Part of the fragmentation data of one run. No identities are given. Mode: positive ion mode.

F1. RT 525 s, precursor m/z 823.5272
89.0593:6 133.0901:8 184.0754:100 185.0780:7 769.4891:5 819.6008:5 820.5901:6 823.5186:20

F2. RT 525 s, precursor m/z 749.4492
133.1030:5 164.0101:5 184.0751:100 361.2726:42 362.2788:6 390.2845:6 392.2939:7 605.4907:7 605.5370:10 609.5203:8 703.4645:6 746.5012:9 746.5603:9 749.4417:68

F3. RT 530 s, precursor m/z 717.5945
184.0749:100 185.0800:5 407.1454:7 575.5045:16 576.5059:5 675.2595:47 676.2669:19 677.2577:5

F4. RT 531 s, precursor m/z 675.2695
103.0766:11 133.0997:4 147.1045:3 177.1136:7 184.0743:19 407.1431:35 408.1390:4 409.1401:4 572.6690:3 639.4434:4 673.4863:4 675.2659:100

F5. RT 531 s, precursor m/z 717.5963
89.0611:5 133.0864:4 184.0751:100 185.0794:6 407.1342:4 575.5017:18 576.5049:7 675.2618:29 676.2637:6

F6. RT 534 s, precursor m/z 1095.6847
184.0723:7 196.1374:4 497.3671:4 778.5280:5 779.5508:5 780.5532:5 782.5738:7 804.5364:6 806.5589:11 807.6249:4 808.5801:14 809.5819:8 810.5840:4 1095.6737:100

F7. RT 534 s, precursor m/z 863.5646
146.9820:14 184.0751:39 603.5326:100 604.5338:43 605.5430:14 625.5163:18 747.4918:12 749.4954:11 804.5508:37 805.5525:16 806.5639:46 807.5730:19 808.5826:63 809.5823:11

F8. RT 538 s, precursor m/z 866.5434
86.0986:11 184.0754:32 603.5341:61 604.5380:20 625.5167:20 747.4824:8 749.5057:20 805.5494:11 806.5637:33 807.5620:9 808.5762:100 809.5795:43 810.5766:7 864.5253:8

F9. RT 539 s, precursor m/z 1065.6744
783.5563:4 806.5875:5 807.6717:4 808.5747:18 809.5822:4 832.5841:5 866.5291:4 1065.6624:100

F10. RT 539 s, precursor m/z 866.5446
184.0733:18 603.5284:77 604.5326:26 623.4996:11 747.5051:13 749.5059:13 750.5131:17 804.5381:10 806.5649:20 807.5732:14 808.5821:100 809.5796:32 810.5849:12 864.5403:16

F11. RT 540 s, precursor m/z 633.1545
225.0630:2 237.1123:1 285.0119:2 285.1642:2 295.1523:1 301.0604:2 342.0189:2 343.0234:1 355.0730:2 356.0680:2 357.0639:5 358.0675:2 361.0239:1 633.1480:100

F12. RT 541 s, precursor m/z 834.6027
86.0986:7 146.9831:6 184.0741:100 649.5175:8 651.5250:6 773.5063:14 774.5718:13 775.5139:8 775.5844:7 776.5797:7 830.5546:6 831.5602:5 832.5776:26 834.5947:18

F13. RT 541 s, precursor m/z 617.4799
73.0506:9 138.0552:14 168.0692:13 264.2695:42 339.2542:20 393.9732:16 413.9740:9 455.9913:12 457.9751:9 475.9922:14 477.9914:28 540.0055:100 558.0151:26 617.4727:79

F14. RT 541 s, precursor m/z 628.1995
73.0495:9 223.0674:29 224.0651:17 225.0591:10 266.9992:17 281.0517:29 285.0102:19 299.0618:21 341.0146:15 355.0692:100 356.0715:38 357.0697:30 371.1025:12 429.0910:9

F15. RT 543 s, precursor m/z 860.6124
177.1119:11 184.0747:51 262.2555:73 263.2592:13 500.4830:10 518.4929:100 519.4957:45 603.5372:52 604.5404:16 799.5311:10 806.5674:30 808.5765:15 842.5909:30 858.5980:14

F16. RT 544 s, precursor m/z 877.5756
89.0627:7 146.9872:15 184.0745:68 218.1429:5 305.9781:16 747.4943:9 749.5049:21 750.5024:16 806.5597:10 807.5652:19 808.5776:100 809.5825:49 810.5945:9 817.6093:5

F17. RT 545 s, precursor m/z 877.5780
146.9828:7 184.0755:85 305.9800:18 506.3607:9 625.5146:8 747.4951:7 749.4984:14 750.5142:8 806.5579:19 808.5807:100 809.5755:25 810.5884:11 875.5547:8 877.5692:6

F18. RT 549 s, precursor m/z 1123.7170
184.0790:10 185.0754:4 274.0918:5 492.4758:13 654.5231:5 675.5367:5 697.5198:17 698.5278:6 782.5743:4 786.6030:5 808.5800:20 809.5795:12 828.5551:10 1123.7069:100

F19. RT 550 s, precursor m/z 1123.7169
184.0739:36 274.0900:24 492.4742:63 638.4554:18 675.5449:19 676.5428:23 697.5227:86 698.5447:61 766.5680:28 784.5686:22 790.5643:35 808.5806:100 809.5790:63 834.6015:20

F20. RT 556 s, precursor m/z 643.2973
89.0619:12 184.0766:7 361.2375:10 362.2415:7 641.3350:10 641.4722:10 641.6127:5 643.2896:100

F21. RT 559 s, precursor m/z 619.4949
337.2370:6 339.2492:45 340.2527:8 393.9692:17 413.9756:9 415.9776:14 455.9891:20 457.9795:7 475.9906:15 477.9898:53 540.0051:100 558.0146:40 617.4720:16 619.4883:49

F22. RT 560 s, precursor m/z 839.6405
184.0751:100 185.0779:12 835.6007:11 836.6058:7

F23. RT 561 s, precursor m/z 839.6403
184.0749:100 185.0781:12 835.6030:12 836.6053:9

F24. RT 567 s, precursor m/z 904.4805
117.0940:6 159.1396:8 184.0719:31 303.9814:6 305.9810:100 306.9767:14 603.2552:10 723.5300:6 728.5265:7 785.5323:5 834.6038:11 902.4482:5 902.6898:8 904.4683:68

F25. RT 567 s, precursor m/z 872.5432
86.0976:16 184.0749:59 603.5314:10 621.4838:26 625.5266:15 745.4715:29 746.4837:13 747.4925:9 749.5076:9 804.5453:100 805.5535:57 806.5582:19 808.5798:45 809.5870:22

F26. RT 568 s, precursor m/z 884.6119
86.0976:2 89.0603:3 133.0870:4 184.0744:6 283.0222:2 284.0034:2 305.9828:2 526.3272:2 623.5096:3 804.5687:3 805.5467:3 816.5842:2 882.4802:2 884.6029:100

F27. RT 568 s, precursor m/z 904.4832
104.1095:6 133.0879:4 184.0759:18 283.0230:7 303.9926:6 305.9819:100 306.9836:9 602.2601:6 802.5371:5 837.6642:4 901.4684:5 901.6905:4 902.4681:5 904.4720:61

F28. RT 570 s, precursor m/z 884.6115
133.0872:2 184.0732:9 191.1279:2 208.1369:2 283.0188:5 284.0187:2 286.0001:3 313.2754:2 526.3157:3 599.5068:2 627.5313:3 804.5580:3 882.4772:2 884.6008:100

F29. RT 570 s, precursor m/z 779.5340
184.0750:100

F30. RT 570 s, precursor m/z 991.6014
631.3856:4 804.5555:14 805.5750:8 808.5653:7 809.5624:5 817.5872:7 856.5806:11 991.5903:100

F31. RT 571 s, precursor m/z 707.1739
184.0749:100 185.0790:12 707.1646:40

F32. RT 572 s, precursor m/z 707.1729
184.0750:100 185.0776:10 186.0814:5 707.1656:32

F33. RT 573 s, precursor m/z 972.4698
86.0981:6 478.3270:9 622.4889:9 745.4724:23 749.5080:9 750.5276:6 803.5507:7 804.5472:100 805.5474:78 806.5510:16 807.5323:7 808.5780:20 809.5720:16 810.5809:6

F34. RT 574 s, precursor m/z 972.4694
146.9867:5 184.0761:6 251.1251:6 264.2697:6 621.4810:5 745.4769:12 746.4872:14 749.5448:6 804.5480:100 805.5452:63 806.5523:14 808.5714:36 809.5706:9 834.6586:5

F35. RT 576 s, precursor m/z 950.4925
184.0760:100 185.0775:9 745.4720:13 746.4910:8 749.5005:8 782.5598:53 783.5622:20 784.5732:11 786.5958:10 804.5480:32 805.5610:14 806.5600:12 808.5770:30 809.5842:19

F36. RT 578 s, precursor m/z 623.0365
269.9384:5 331.9540:8 351.9589:5 393.9719:9 413.9771:15 415.9714:8 455.9874:14 475.9928:20 477.9877:34 540.0048:82 541.0068:11 558.0178:29 559.0208:7 623.0283:100

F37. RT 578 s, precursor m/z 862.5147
184.0756:78 522.5299:16 540.5366:22 603.5387:32 604.5301:20 621.4832:16 745.4818:35 801.5377:20 804.5465:100 805.5450:61 806.5553:20 808.5856:19 859.5979:21 860.6115:27

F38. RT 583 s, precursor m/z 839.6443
184.0749:100 185.0773:10 835.6064:6 836.6039:10 837.6083:4

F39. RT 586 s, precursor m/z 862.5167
86.0983:14 146.9847:14 184.0758:69 604.5414:16 621.4742:17 675.5151:15 745.4724:22 746.4721:20 804.5485:100 805.5447:23 808.5734:32 809.5812:14 859.5917:15 860.6030:26

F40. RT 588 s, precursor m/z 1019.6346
305.9734:2 754.5328:4 809.5952:3 830.5529:3 854.4733:3 1019.6210:100

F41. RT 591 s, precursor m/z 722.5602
184.0753:85 185.0782:10 337.2746:9 363.2870:11 664.4688:4 685.4276:5 722.5551:100

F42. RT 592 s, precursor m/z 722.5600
109.1024:4 184.0748:82 185.0766:8 363.2919:4 540.4843:7 541.4740:3 664.4649:6 722.5504:100

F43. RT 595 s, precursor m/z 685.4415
109.1046:11 184.0751:100 185.0784:9 293.1408:5 683.5594:9 683.6333:7 685.4344:28

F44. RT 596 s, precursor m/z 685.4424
123.0422:5 151.0734:4 184.0749:100 325.1643:4 383.2030:6 683.5459:5 685.4329:12

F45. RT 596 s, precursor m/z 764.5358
184.0745:100 185.0773:9 203.1799:4 341.3069:19 623.4963:4 627.5326:73 628.5354:26 760.5709:4 761.5831:4

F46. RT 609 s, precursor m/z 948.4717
184.0759:8 259.1399:4 597.4922:9 721.4758:20 722.4785:9 780.5468:100 781.5554:38 782.5522:12 786.5999:5 804.5424:6 805.5481:7 808.5697:7 830.5720:7 831.5800:4

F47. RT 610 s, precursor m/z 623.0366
351.9644:6 393.9713:9 413.9836:5 415.9740:9 455.9877:7 457.9750:6 475.9921:13 477.9891:28 478.9907:6 540.0060:78 541.0054:12 558.0140:21 606.6138:6 623.0291:100

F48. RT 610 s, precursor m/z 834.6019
146.9821:9 184.0743:100 185.0774:8 647.4987:7 649.5182:15 771.4887:7 772.4904:6 773.5041:18 774.5079:11 780.5460:8 830.5632:8 831.5632:8 832.5760:23 834.5952:16

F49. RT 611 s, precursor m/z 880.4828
184.0740:19 283.0214:6 303.9820:5 305.9807:100 306.9854:16 307.9701:5 533.3267:4 575.5067:4 612.4542:5 711.5240:5 808.5829:11 820.4847:4 876.6582:4 878.4838:7

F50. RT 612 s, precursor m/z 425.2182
123.0415:6 149.0966:15 163.1132:26 165.0921:100 173.0971:6 177.0913:20 179.0655:7 179.1075:6 187.1497:5 191.1055:12 201.1326:6 203.1056:6 205.1236:9 349.1734:7

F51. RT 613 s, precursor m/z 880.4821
123.1215:5 184.0732:28 283.0199:6 303.9860:8 305.9817:97 306.9825:17 307.9827:11 711.5388:5 713.4833:4 794.5679:6 808.5790:17 877.6743:5 878.4860:7 880.4716:100

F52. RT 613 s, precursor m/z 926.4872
184.0744:100 185.0771:6 305.9763:10 355.0685:6 721.4572:14 754.5267:8 755.5325:6 758.5688:66 759.5795:36 760.5821:9 780.5511:40 781.5511:23 880.4685:8 881.4620:13

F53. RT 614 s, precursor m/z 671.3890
184.0716:3 251.1221:3 253.1626:3 311.1474:3 333.1680:3 414.1200:3 503.3280:3 613.5173:3 650.6489:4 669.3436:6 669.6091:4 671.3817:100

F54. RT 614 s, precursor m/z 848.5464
147.1057:9 184.0753:36 423.1937:5 478.3306:9 575.5047:5 597.4760:9 721.4724:31 780.5452:100 781.5449:22 782.5480:16 785.5275:5 788.4954:6 845.6092:11 846.5669:9

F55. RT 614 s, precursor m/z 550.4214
93.0705:35 107.0853:57 121.1010:74 145.1040:44 148.0867:29 173.1338:100 197.0791:34 197.1354:41 199.1453:38 211.1514:34 237.1160:42 279.1589:35 298.3511:29 334.2148:29

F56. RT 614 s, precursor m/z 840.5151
184.0742:100 185.0749:4 186.0795:5 597.4813:9 721.4707:7 722.4723:5 780.5443:40 781.5505:23 782.5523:5 836.5934:4 837.6771:7 838.4997:6 838.6280:10 838.7064:5

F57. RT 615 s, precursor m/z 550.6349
97.1038:87 121.1031:88 123.0433:75 133.1031:82 137.0597:65 147.1196:92 157.1046:83 169.1037:100 173.1372:84 183.1157:86 293.1431:94 298.3541:76 339.1393:71 489.3554:77

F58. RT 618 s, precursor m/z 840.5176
146.9832:7 184.0740:100 597.4852:19 721.4805:18 722.4753:12 778.6085:6 780.5468:91 781.5485:35 782.5562:7 836.6128:7 837.5843:9 838.4941:5 838.6235:9 840.5182:6

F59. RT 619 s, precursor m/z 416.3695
105.0728:4 107.0513:6 119.0865:8 120.0810:4 122.0738:6 123.0851:4 135.0825:6 138.0679:4 150.0682:49 151.0769:100 152.0814:15 163.1143:4 191.1084:20 416.3701:6

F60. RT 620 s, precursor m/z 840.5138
146.9837:10 184.0745:100 575.5001:5 597.4875:6 721.4724:15 722.4782:6 780.5460:67 781.5490:27 782.5526:6 837.6245:7 837.6902:6 838.5034:12 838.6312:9 840.5156:5

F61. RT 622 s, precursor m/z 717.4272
184.0735:71 185.0785:7 243.1345:11 497.2778:100 498.2829:18 573.4902:7 574.4875:8 577.5138:21 578.5170:10 669.3883:12 713.6314:8 714.6396:10 715.6473:8 717.4290:25

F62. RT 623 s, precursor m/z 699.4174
125.0016:9 165.0906:6 181.0861:8 184.0744:100 321.7156:6 353.1447:6 363.2408:7 671.3828:9 697.3657:5 697.4086:7 697.5936:6

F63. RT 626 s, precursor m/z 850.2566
223.0651:24 281.0491:21 299.0604:20 355.0705:100 356.0715:34 357.0686:17 359.0282:23 371.1005:59 372.0984:18 429.0856:24 445.1179:24 721.4753:19 780.5448:49 781.5508:22

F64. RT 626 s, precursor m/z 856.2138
184.0746:90 281.0505:49 355.0713:78 356.0702:71 357.0704:100 358.0691:55 359.0297:38 359.0676:31 371.0989:60 372.0961:45 373.0981:67 374.1030:44 447.1240:39 853.4724:31

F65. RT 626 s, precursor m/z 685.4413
141.8464:5 151.1570:6 184.0754:100 251.1224:6 379.2132:5 683.5414:6 683.6153:20 685.4337:58

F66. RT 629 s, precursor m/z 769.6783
179.0021:9 184.0746:100 185.0789:7 213.0070:6 627.5287:8 769.6701:42

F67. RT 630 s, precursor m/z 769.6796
179.0020:13 180.0029:6 184.0744:100 185.0782:10 194.9966:8 281.1044:4 341.3069:4 769.6682:49

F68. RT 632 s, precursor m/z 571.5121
101.0623:5 109.1001:4 123.0430:5 153.0530:4 181.0799:7 193.0894:6 205.0908:5 281.1345:6 325.1650:4 433.3924:4 569.2814:5 569.3082:5 569.4849:15 571.5051:100

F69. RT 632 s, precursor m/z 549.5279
69.0731:100 95.0898:61 111.0802:51 123.0420:81 221.1156:52 265.1059:56 298.3469:51 301.1499:44 309.1328:44 321.1674:46 531.5101:86 532.5089:49 547.3412:84 547.4130:44

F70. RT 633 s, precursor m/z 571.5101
165.0945:14 191.1040:7 195.0957:6 197.0816:7 251.1282:8 251.1565:7 284.2888:7 312.3251:8 319.2230:6 401.3331:7 511.2494:6 569.2772:12 569.4832:27 571.5034:100

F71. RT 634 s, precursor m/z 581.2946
181.0870:8 186.0649:7 235.1331:7 237.1122:7 266.2847:48 267.2818:8 312.3225:15 452.3631:100 453.3668:24 560.5728:12 578.6637:7 579.2708:7 579.3395:8 579.5944:6

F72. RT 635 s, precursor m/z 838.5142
146.9807:9 184.0746:100 185.0778:10 597.4775:11 721.4731:31 722.4790:24 775.5229:14 776.5204:10 780.5453:70 781.5523:57 782.5587:13 834.5772:20 835.5888:21 836.6055:8

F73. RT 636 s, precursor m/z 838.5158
123.0455:7 146.9834:14 184.0736:100 597.4784:8 651.5173:12 721.4691:18 775.5153:11 776.5199:9 780.5482:82 781.5485:29 834.5862:18 834.6777:12 835.5945:21 836.5985:13

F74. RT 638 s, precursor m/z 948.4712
146.9859:4 184.0720:6 421.2085:4 498.2264:5 597.4825:11 598.5003:4 721.4794:20 722.4726:4 723.4866:5 780.5463:100 781.5513:52 782.5526:16 833.5985:4

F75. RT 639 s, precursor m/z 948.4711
146.9832:6 184.0747:7 237.1095:4 553.2870:6 597.4969:6 598.4821:7 599.4846:5 602.5815:4 603.5933:6 721.4869:20 722.4725:11 780.5457:100 781.5486:43 782.5521:14

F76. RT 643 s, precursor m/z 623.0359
267.9394:5 331.9517:10 393.9687:8 411.9900:5 413.9788:7 455.9807:7 457.9787:5 475.9893:20 477.9901:17 540.0014:78 541.0054:13 558.0118:11 621.4108:5 623.0297:100

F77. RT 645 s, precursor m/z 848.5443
146.9824:13 184.0748:9 185.0791:4 433.2091:4 502.3242:5 597.4785:24 598.4850:6 721.4771:37 722.4780:10 780.5480:100 781.5470:43 782.5516:11 783.5507:7 787.5060:4

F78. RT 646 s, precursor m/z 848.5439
146.9819:9 184.0735:12 237.1086:5 249.1811:5 343.1989:5 418.3848:5 597.4796:16 598.4898:10 721.4694:27 722.4771:20 780.5439:100 781.5457:37 782.5624:17 783.5494:6

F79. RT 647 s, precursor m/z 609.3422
123.0439:7 236.2361:9 237.1083:9 264.2635:6 341.1785:5 607.3163:12 607.3772:6 609.3370:100

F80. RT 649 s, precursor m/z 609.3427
121.0605:8 209.0814:6 211.0892:6 237.1074:7 250.2473:7 293.1386:8 295.1612:7 309.1313:6 321.1680:6 607.3207:14 607.3764:8 607.5262:25 607.6879:8 609.3346:100

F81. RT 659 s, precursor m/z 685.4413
184.0767:30 195.0974:19 197.0762:18 311.1386:34 323.1469:24 619.5236:36 682.5783:24 682.6160:21 683.3593:21 683.5165:19 683.6248:100

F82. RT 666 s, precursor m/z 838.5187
146.9838:25 184.0719:26 597.4783:18 599.5104:8 651.5247:14 721.4713:20 722.4858:14 775.5015:13 780.5476:100 781.5511:47 782.5536:19 834.5875:18 835.5941:26 838.5073:14

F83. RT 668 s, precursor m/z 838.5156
184.0727:36 597.4745:14 598.4739:8 651.5248:7 721.4682:29 722.4697:11 775.5103:14 776.5194:13 780.5414:100 781.5454:51 782.5377:13 834.5802:25 835.5940:19 836.5814:8

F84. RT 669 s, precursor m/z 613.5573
121.0611:6 123.0417:10 181.0841:8 193.0820:6 237.1092:8 251.1218:8 279.1207:6 283.1123:6 313.1658:9 610.3392:42 611.2910:17 611.3271:13 611.5402:9 613.5482:100

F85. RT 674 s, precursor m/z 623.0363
64.9789:13 125.9897:13 251.1286:12 393.9629:15 415.9667:16 455.9861:31 475.9913:23 477.9875:44 540.0015:100 541.0007:13 558.0191:19 620.4263:12 621.2794:14 621.4390:13

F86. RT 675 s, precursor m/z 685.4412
683.6213:100

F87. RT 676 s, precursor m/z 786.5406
122.0969:28 124.0879:100 184.0739:48 495.2605:6 551.3255:20 552.3233:7 599.4911:7 607.3853:30 608.3932:14 663.4434:35 664.4479:20 723.4753:6 782.5527:14 783.5602:9

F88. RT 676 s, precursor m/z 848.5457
146.9828:8 597.4812:11 598.4825:6 721.4695:30 722.4731:12 723.4734:9 780.5409:100 781.5502:59 782.5509:22 783.5630:7

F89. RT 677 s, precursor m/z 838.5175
146.9830:9 173.0781:100 184.0740:24 651.5265:20 685.4344:18 721.4798:26 775.5217:19 776.4983:11 780.5400:60 781.5467:35 782.5474:12 834.5864:26 835.5853:32 836.5895:9

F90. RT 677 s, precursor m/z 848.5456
146.9836:9 575.4862:6 597.4761:8 598.4832:8 599.4983:5 721.4681:24 722.4771:16 780.5441:100 781.5510:47 782.5475:18 783.5425:5 848.5438:5

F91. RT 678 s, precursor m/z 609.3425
251.1232:100 283.2664:55 295.1526:65 307.2215:55 323.1401:82 335.1795:68 389.3427:52 549.3249:53 606.4219:52

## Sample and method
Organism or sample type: Homo sapiens
Mass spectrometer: maXis
Material: blood serum
Clinical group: inflammatory bowel disease
Dataset: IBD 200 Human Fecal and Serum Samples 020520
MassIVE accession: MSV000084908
